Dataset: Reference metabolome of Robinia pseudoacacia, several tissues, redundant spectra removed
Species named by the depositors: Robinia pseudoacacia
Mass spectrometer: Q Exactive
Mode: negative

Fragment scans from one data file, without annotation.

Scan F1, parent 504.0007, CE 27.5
{"peak_list": {"59.0138": 25,"61.9883": 100,"174.9921": 6,"203.9996": 6,"217.0027": 23,"218.0061": 7,"219.9773": 54,"360.0163": 8,"361.0125": 7,"361.9867": 31}}

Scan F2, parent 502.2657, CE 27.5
{"peak_list": {"61.9883": 100}}

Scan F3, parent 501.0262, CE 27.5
{"peak_list": {"59.0138": 75,"174.9924": 22,"201.0253": 36,"217.0028": 100,"359.0144": 75,"360.0164": 5}}

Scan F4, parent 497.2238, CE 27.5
{"peak_list": {"60.9930": 13,"88.9880": 100,"89.0244": 23,"96.9602": 7,"135.0453": 11,"179.0348": 11,"335.0776": 7}}

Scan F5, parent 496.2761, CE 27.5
{"peak_list": {"61.9883": 100}}

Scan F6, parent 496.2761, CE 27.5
{"peak_list": {"61.9883": 100}}

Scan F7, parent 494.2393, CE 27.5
{"peak_list": {"61.9883": 100,"145.0296": 4,"431.2434": 5}}

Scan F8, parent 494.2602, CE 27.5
{"peak_list": {"59.0138": 6,"61.9883": 100}}

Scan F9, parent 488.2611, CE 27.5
{"peak_list": {"61.9883": 100}}

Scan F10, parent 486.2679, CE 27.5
{"peak_list": {"88.0404": 55,"337.2173": 100,"338.2195": 6,"486.2693": 19}}

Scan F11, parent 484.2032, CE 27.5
{"peak_list": {"61.9883": 100}}

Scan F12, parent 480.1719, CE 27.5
{"peak_list": {"59.0137": 38,"61.9883": 100,"284.0323": 10,"285.0399": 9,"331.1758": 5,"373.1867": 4,"417.0823": 18}}

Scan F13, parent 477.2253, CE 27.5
{"peak_list": {"59.0137": 4,"78.9590": 19,"110.9853": 17,"111.0815": 10,"167.0116": 9,"185.0219": 12,"195.1389": 11,"223.1337": 19,"291.1964": 100,"292.2000": 5,"391.1523": 8}}

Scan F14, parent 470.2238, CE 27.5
{"peak_list": {"61.9883": 100}}

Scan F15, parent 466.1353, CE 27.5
{"peak_list": {"61.9883": 100}}

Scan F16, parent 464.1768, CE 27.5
{"peak_list": {"59.0137": 16,"61.9883": 100}}

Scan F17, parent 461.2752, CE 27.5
{"peak_list": {"59.0137": 100,"165.1281": 5,"181.1231": 5,"197.1184": 5,"207.1025": 9,"209.1181": 20,"225.1133": 6,"227.1278": 5,"291.1964": 22,"293.2118": 30,"309.2057": 9}}

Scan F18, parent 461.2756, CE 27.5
{"peak_list": {"59.0138": 100,"209.1182": 15,"291.1964": 17,"293.2114": 5,"309.2059": 9}}

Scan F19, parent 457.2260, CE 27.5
{"peak_list": {"99.9258": 5,"100.9336": 5,"115.9208": 100,"116.9287": 7,"172.9546": 8,"457.2259": 7}}

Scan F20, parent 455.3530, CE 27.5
{"peak_list": {"455.3528": 100}}

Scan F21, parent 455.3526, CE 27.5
{"peak_list": {"455.3526": 100}}

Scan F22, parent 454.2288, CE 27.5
{"peak_list": {"59.0138": 5,"61.9883": 100}}

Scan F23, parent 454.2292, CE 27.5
{"peak_list": {"59.0138": 9,"61.9883": 100}}

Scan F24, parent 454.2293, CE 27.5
{"peak_list": {"61.9883": 100}}

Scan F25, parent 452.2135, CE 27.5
{"peak_list": {"59.0138": 11,"61.9883": 100}}

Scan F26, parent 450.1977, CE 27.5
{"peak_list": {"59.0138": 9,"61.9883": 100}}

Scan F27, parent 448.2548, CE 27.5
{"peak_list": {"61.9883": 100}}

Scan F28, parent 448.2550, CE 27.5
{"peak_list": {"61.9883": 100}}

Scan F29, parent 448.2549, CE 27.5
{"peak_list": {"61.9883": 100}}

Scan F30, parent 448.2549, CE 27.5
{"peak_list": {"61.9883": 100,"78.9591": 11,"152.9956": 13}}

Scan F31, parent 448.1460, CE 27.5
{"peak_list": {"59.0138": 10,"61.9883": 100,"223.0975": 7}}

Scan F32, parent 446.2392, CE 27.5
{"peak_list": {"61.9883": 100}}

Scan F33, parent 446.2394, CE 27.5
{"peak_list": {"61.9883": 100}}

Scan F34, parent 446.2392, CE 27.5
{"peak_list": {"61.9883": 100}}

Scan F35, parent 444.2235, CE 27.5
{"peak_list": {"59.0138": 6,"61.9883": 100}}

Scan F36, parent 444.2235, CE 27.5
{"peak_list": {"61.9883": 100}}

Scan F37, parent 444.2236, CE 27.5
{"peak_list": {"61.9883": 100}}

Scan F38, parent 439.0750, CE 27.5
{"peak_list": {"78.9590": 12,"96.9601": 100,"96.9694": 25}}

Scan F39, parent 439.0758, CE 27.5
{"peak_list": {"96.9601": 100}}

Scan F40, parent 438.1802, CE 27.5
{"peak_list": {"61.9883": 100,"98.1988": 8}}

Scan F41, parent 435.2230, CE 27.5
{"peak_list": {"59.0138": 100,"152.0353": 6}}

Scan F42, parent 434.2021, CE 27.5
{"peak_list": {"59.0138": 54,"60.0171": 4,"61.9883": 100,"272.0616": 6}}

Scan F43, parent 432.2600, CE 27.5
{"peak_list": {"59.0137": 27,"61.9883": 100,"117.0347": 9,"119.0502": 13,"120.0536": 5,"145.0295": 45,"146.0328": 22,"163.0398": 10,"164.0432": 5}}

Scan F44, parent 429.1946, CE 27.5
{"peak_list": {"99.9258": 5,"100.9335": 4,"115.9208": 100,"116.9287": 6,"172.9546": 5,"429.1945": 7}}

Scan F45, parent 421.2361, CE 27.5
{"peak_list": {"59.0136": 62,"61.9882": 80,"79.0900": 21,"88.9880": 22,"152.8233": 20,"185.0215": 33,"293.2127": 100,"347.2574": 35}}

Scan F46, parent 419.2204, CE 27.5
{"peak_list": {"59.0138": 80,"61.9883": 100,"140.9648": 15,"154.0042": 13,"178.0953": 13,"225.2422": 14}}

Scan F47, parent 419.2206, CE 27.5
{"peak_list": {"59.0138": 50,"61.9883": 100,"68.0865": 12,"109.0871": 14}}

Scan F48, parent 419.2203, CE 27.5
{"peak_list": {"53.0230": 24,"59.0138": 49,"61.9882": 100,"78.9593": 28,"88.9880": 61,"118.9367": 25,"208.1197": 28,"329.1730": 40}}

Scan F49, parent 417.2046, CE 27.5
{"peak_list": {"50.9976": 28,"59.0138": 100,"61.9882": 98,"284.0332": 68,"285.0390": 36}}

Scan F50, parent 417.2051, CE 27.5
{"peak_list": {"58.9264": 15,"59.0138": 100,"61.9882": 79,"88.9625": 19,"151.0398": 18,"284.0327": 48,"285.0401": 27,"359.7068": 20,"379.7123": 20}}

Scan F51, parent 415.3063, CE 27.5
{"peak_list": {"59.0138": 100}}

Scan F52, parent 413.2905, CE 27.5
{"peak_list": {"59.0138": 100}}

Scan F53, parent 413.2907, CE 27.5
{"peak_list": {"59.0138": 100}}

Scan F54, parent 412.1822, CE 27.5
{"peak_list": {"61.9883": 100}}

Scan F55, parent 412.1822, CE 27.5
{"peak_list": {"59.0138": 11,"61.9883": 100}}

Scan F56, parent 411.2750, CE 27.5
{"peak_list": {"59.0138": 100}}

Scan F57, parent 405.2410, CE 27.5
{"peak_list": {"59.0136": 27,"61.9883": 100,"151.1714": 6,"290.6941": 7}}

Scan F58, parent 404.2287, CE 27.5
{"peak_list": {"61.9883": 100}}

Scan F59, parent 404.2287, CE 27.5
{"peak_list": {"61.9883": 100}}

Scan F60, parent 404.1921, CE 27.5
{"peak_list": {"61.9883": 100,"211.1336": 6}}
